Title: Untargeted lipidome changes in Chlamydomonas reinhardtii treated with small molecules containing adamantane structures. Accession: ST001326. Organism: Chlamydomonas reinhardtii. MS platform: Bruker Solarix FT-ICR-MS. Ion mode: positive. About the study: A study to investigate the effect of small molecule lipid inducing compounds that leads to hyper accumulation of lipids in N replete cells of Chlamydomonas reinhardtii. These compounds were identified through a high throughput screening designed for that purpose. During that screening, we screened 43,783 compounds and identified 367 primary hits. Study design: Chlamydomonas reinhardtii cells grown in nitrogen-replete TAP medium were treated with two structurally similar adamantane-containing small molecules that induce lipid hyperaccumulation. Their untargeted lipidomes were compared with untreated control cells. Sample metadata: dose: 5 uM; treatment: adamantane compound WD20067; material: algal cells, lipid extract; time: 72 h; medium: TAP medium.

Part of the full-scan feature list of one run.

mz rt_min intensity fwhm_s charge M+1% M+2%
924.529 20.70 2.8e7 10 1 55 -
924.375 20.70 1.6e7 10 1 55 -
926.391 21.01 3.0e7 9 1 54 18
381.254 21.01 2.4e7 5 - - -
926.553 21.02 9.8e7 7 1 52 17
463.246 21.02 1.6e7 8 2 54 -
1670.971 21.03 2.9e7 8 1 104 56
926.462 21.04 5.6e7 8 1 54 18
190.626 21.04 1.4e7 5 - - -
803.525 21.04 1.3e7 23 1 62 24
1506.819 21.05 1.1e8 9 1 80 -
1511.870 21.05 1.9e7 10 1 90 51
1670.678 21.05 1.8e7 6 1 93 53
583.425 21.05 1.5e7 20 1 38 -
753.592 21.05 1.3e7 20 - - -
830.561 21.06 2.6e7 21 1 52 -
1670.854 21.06 2.0e7 7 1 101 60
803.454 21.06 1.6e7 21 - - -
763.442 21.07 3.2e8 17 1 20 -
381.742 21.07 5.7e7 17 - - -
764.480 21.08 6.3e7 15 1 20 4
190.635 21.08 1.6e7 6 - - -
381.269 21.09 1.1e8 7 1 2 -
381.295 21.12 1.5e7 15 - - -
762.331 21.14 1.4e8 4 1 36 11
381.255 21.14 1.1e8 9 - - -
381.229 21.14 9.2e7 25 - - -
254.172 21.14 6.7e7 4 - - -
830.533 21.14 4.3e7 18 1 51 -
190.632 21.14 2.1e7 15 - - -
254.160 21.14 1.9e7 17 - - -
190.627 21.14 1.9e7 14 - - -
190.629 21.14 1.7e7 3 - - -
762.638 21.14 1.4e7 13 - - -
381.279 21.15 5.9e7 4 - - -
1506.270 21.15 4.8e7 11 - - -
190.638 21.15 2.1e7 4 - - -
753.320 21.15 1.2e7 12 2 64 -
1506.575 21.16 4.3e7 10 - - -
763.472 21.17 5.8e8 12 - - -
